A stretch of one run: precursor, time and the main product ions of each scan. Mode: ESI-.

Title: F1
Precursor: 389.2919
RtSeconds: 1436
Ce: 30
ms2:
  59.0138: 999
  143.9915: 35

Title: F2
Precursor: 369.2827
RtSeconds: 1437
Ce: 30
ms2:
  59.0139: 676
  61.9882: 461
  99.0091: 392
  111.8403: 254
  141.0168: 302
  146.9661: 277
  369.2844: 999

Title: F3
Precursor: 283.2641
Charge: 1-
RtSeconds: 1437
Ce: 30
ms2:
  283.1827: 7
  283.1982: 6
  283.2642: 999
  283.3289: 5
  283.3466: 7

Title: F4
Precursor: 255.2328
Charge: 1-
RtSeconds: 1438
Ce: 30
ms2:
  255.1627: 7
  255.2328: 999

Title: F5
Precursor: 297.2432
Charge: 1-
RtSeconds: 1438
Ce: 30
ms2:
  121.0297: 389
  297.2440: 999

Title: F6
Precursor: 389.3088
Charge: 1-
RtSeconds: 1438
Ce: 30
ms2:
  59.0139: 999
  143.9915: 46

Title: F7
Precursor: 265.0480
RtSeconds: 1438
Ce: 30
ms2:
  87.0790: 103
  103.3534: 92
  121.0293: 999
  175.6994: 87

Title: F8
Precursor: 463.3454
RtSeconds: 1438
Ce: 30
ms2:
  59.0138: 346
  61.5310: 158
  62.8681: 148
  73.6875: 122
  89.3100: 116
  108.7453: 131
  283.2641: 999
  403.3067: 158

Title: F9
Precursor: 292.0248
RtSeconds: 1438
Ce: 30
ms2:
  59.0139: 518
  61.9882: 999
  193.1609: 377
  202.1837: 204
  248.2026: 835

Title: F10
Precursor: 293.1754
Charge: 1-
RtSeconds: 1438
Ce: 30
ms2:
  61.9883: 284
  70.9603: 140
  192.1152: 163
  193.1593: 999
  249.1864: 515
  293.1783: 584

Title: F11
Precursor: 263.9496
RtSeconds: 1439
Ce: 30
ms2:
  53.3866: 999
  59.1056: 885
  67.6955: 837
  187.0774: 937
  232.1945: 884

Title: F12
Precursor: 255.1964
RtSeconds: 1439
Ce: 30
ms2:
  255.2328: 999

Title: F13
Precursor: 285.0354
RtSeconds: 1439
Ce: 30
ms2:
  59.0138: 237
  121.0293: 999
  141.0168: 66
  203.0324: 312

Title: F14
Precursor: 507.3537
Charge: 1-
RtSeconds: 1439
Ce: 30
ms2:
  59.0139: 999
  146.9649: 205
  166.0339: 202
  180.1003: 177

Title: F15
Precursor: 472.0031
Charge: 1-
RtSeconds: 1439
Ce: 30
ms2:
  59.0359: 143
  61.9882: 224
  74.8971: 128
  143.9914: 999

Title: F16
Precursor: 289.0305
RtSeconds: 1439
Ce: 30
ms2:
  59.0138: 999
  60.0172: 90
  61.9883: 29
  157.9907: 25
  184.7856: 25
  186.9629: 44
  204.9749: 80
  218.8994: 21
  228.9746: 160

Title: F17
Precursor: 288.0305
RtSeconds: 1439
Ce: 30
ms2:
  59.0139: 999
  185.9621: 23
  203.9730: 149
  227.9731: 162
  228.9803: 45

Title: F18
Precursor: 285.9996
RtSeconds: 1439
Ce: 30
ms2:
  59.0138: 999
  81.9131: 119
  122.0332: 119
  201.9810: 123

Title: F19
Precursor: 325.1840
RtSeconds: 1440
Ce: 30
ms2:
  76.9556: 283
  98.0360: 320
  152.0267: 303
  152.0438: 316
  325.1844: 999

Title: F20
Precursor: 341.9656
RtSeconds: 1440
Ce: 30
ms2:
  61.9884: 240
  68.9962: 176
  112.9855: 999
  119.9473: 197

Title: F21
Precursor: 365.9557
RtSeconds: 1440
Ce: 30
ms2:
  59.0139: 126
  61.9880: 61
  113.0045: 50
  119.9472: 205
  283.2640: 999
  284.2678: 260
  305.9841: 57
  321.1983: 56

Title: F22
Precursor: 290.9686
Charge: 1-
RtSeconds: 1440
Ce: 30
ms2:
  59.0137: 67
  61.9882: 999
  90.8605: 49
  92.9916: 44
  127.0017: 93
  141.0169: 59

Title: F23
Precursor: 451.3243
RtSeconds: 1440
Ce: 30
ms2:
  61.9885: 109
  78.9550: 73
  121.0293: 999
  141.0171: 100
  146.9663: 114
  206.0076: 120
  314.7906: 81
  370.2894: 92
  373.3339: 87

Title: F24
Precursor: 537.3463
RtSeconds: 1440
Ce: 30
ms2:
  59.0140: 579
  141.0170: 645
  301.3339: 512
  344.2712: 518
  477.3238: 999

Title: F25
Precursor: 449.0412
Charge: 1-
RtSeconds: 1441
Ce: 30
ms2:
  74.0976: 127
  76.9371: 120
  121.0297: 529
  141.0168: 350
  203.0323: 999
  207.0088: 122
  305.3807: 131
  358.1152: 123
  417.1413: 141

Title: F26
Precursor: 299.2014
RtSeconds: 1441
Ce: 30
ms2:
  59.0139: 475
  128.0613: 169
  217.0037: 397
  239.1578: 305
  260.7163: 182
  299.2020: 999

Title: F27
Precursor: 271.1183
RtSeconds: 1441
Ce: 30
ms2:
  57.9152: 999
  60.0713: 966
  100.7377: 801
  103.2289: 898

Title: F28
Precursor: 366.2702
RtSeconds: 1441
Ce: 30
ms2:
  59.0139: 212
  64.9955: 140
  119.9472: 528
  121.0294: 999
  141.0171: 183
  179.1554: 135
  203.0329: 519
  236.9830: 181
  284.2673: 711

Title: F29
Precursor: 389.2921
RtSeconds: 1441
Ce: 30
ms2:
  59.0138: 999
  61.9883: 20
  143.9915: 49

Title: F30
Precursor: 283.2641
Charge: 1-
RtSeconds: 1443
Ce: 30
ms2:
  283.2641: 999
  283.3466: 8

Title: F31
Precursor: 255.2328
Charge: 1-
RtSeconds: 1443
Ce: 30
ms2:
  255.1626: 7
  255.2044: 25
  255.2327: 999

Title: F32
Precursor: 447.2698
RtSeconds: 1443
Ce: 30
ms2:
  59.0137: 345
  72.9871: 302
  118.9695: 521
  119.9467: 625
  283.2646: 825
  365.2688: 999
  412.1745: 273

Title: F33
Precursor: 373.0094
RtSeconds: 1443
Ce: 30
ms2:
  59.0139: 298
  61.9881: 999
  68.8968: 189
  81.0169: 173
  127.0016: 463
  141.0170: 332
  142.9440: 228
  143.9919: 350
  208.8753: 209
  278.2302: 204
  341.2894: 197

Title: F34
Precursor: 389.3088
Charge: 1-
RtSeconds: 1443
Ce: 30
ms2:
  59.0139: 999
  61.9883: 23
  143.9913: 49

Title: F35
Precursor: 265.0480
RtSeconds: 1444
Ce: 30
ms2:
  60.0244: 99
  121.0293: 999
  163.9979: 104

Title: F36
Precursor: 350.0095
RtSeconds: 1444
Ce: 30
ms2:
  59.0139: 482
  60.5908: 195
  65.4542: 171
  68.1444: 174
  72.4193: 185
  95.8087: 184
  106.3031: 191
  106.5941: 159
  121.0290: 999
  165.5390: 168

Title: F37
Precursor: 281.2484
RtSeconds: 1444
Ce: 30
ms2:
  116.9723: 65
  281.2485: 999

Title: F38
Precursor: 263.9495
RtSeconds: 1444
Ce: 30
ms2:
  53.3854: 891
  59.8358: 999
  76.4234: 962

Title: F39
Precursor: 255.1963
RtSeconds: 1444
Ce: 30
ms2:
  109.9330: 999

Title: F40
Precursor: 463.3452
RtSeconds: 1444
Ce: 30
ms2:
  59.0139: 427
  71.2619: 126
  87.9931: 121
  174.2908: 126
  283.2639: 999

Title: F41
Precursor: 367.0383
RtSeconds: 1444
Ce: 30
ms2:
  59.0138: 105
  61.9882: 29
  119.9469: 23
  121.0293: 999
  121.9440: 26
  141.0168: 115
  203.0324: 471
  283.2638: 28
  284.2676: 183
  285.2722: 35
  308.9697: 87
  324.9644: 33

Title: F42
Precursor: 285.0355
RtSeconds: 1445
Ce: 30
ms2:
  59.0139: 259
  121.0293: 999
  141.0169: 53
  203.0324: 358
  222.8055: 55

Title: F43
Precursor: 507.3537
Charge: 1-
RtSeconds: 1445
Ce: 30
ms2:
  56.6052: 286
  59.0138: 999
  64.9063: 303
  69.2269: 296
  74.3193: 249
  81.6384: 267
  91.3526: 282
  103.8067: 268
  127.6169: 233
  132.7809: 232
  150.5149: 263
  240.7855: 261
  248.5681: 298

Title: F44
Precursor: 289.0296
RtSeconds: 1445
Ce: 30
ms2:
  59.0138: 999
  60.0172: 104
  61.9883: 52
  131.8434: 25
  186.9644: 40
  203.9746: 31
  204.9752: 82
  228.9736: 134
  287.3106: 29

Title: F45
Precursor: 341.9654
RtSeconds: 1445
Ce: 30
ms2:
  61.9886: 173
  112.9853: 999
  128.7020: 114
  209.7422: 126

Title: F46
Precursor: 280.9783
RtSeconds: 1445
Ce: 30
ms2:
  65.6956: 199
  96.7192: 215
  103.1903: 230
  116.9723: 999
  170.1345: 210

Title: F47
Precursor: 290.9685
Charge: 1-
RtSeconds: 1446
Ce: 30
ms2:
  59.0139: 95
  61.9882: 999
  127.0011: 98
  141.0173: 56

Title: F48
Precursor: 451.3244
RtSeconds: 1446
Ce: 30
ms2:
  61.9886: 99
  69.8815: 92
  104.0292: 77
  121.0293: 999
  143.9918: 191
  146.9666: 125
  206.0079: 147
  305.0225: 85

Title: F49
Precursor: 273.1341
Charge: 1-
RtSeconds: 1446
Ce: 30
ms2:
  53.5033: 617
  59.0140: 828
  64.4977: 562
  73.1588: 610
  152.2921: 663
  206.1071: 670
  273.1371: 999

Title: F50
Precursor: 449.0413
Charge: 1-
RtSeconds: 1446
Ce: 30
ms2:
  121.0291: 867
  141.0173: 393
  203.0323: 999
  228.9918: 159
  238.8066: 180

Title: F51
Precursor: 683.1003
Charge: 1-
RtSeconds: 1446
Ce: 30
ms2:
  73.4511: 928
  273.1812: 999

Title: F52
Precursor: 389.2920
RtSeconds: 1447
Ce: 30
ms2:
  59.0138: 999
  143.9918: 31

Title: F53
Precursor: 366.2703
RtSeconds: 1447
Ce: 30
ms2:
  61.9883: 185
  119.9471: 551
  121.0295: 999
  141.0176: 165
  143.9911: 206
  203.0337: 534
  284.2661: 727
  308.9681: 169
  319.7763: 173

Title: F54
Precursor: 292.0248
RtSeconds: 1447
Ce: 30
ms2:
  59.0138: 579
  61.9882: 999
  156.1479: 184
  193.1615: 274
  199.2018: 172
  248.2027: 570

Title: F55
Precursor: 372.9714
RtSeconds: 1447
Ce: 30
ms2:
  59.0139: 276
  61.9883: 999
  64.0493: 163
  93.8834: 171
  106.9689: 151
  127.0011: 329
  141.0174: 306
  153.8725: 144

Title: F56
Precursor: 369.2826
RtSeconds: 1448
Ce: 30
ms2:
  59.0140: 497
  61.9885: 374
  99.0086: 332
  141.0171: 430
  146.9662: 258
  148.9928: 195
  312.6617: 222
  369.2827: 999

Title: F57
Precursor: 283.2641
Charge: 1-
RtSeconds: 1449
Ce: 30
ms2:
  283.1829: 6
  283.2642: 999
  283.3467: 7

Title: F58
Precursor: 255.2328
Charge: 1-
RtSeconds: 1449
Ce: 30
ms2:
  255.2045: 24
  255.2327: 999

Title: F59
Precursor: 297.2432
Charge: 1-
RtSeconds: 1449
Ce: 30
ms2:
  121.0293: 230
  297.2438: 999

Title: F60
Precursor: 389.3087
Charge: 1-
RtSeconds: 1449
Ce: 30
ms2:
  59.0139: 999
  61.9882: 21
  143.9913: 50

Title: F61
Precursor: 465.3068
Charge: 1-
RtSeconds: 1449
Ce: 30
ms2:
  56.0265: 125
  59.0139: 999
  94.1107: 138
  405.2849: 346

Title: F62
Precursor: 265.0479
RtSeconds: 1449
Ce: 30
ms2:
  87.0330: 100
  121.0293: 999

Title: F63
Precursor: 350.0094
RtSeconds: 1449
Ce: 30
ms2:
  59.0138: 341
  63.2428: 160
  68.9412: 174
  100.2138: 174
  121.0294: 999
  147.6453: 153
  148.7248: 166

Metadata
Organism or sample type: Caenorhabditis elegans
Acquired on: Thermo Orbitrap ID-X Tribrid
Sample: medium: NGM plates with OP50, 51 mM NaCl; genotype: osm-8(dr170) ptr-23(dr180) double mutant; material: whole worms (day 1 adults); method: negative mode lipidomics, C18; time: day 1 adult; sample source: C.Elegans tissue
Data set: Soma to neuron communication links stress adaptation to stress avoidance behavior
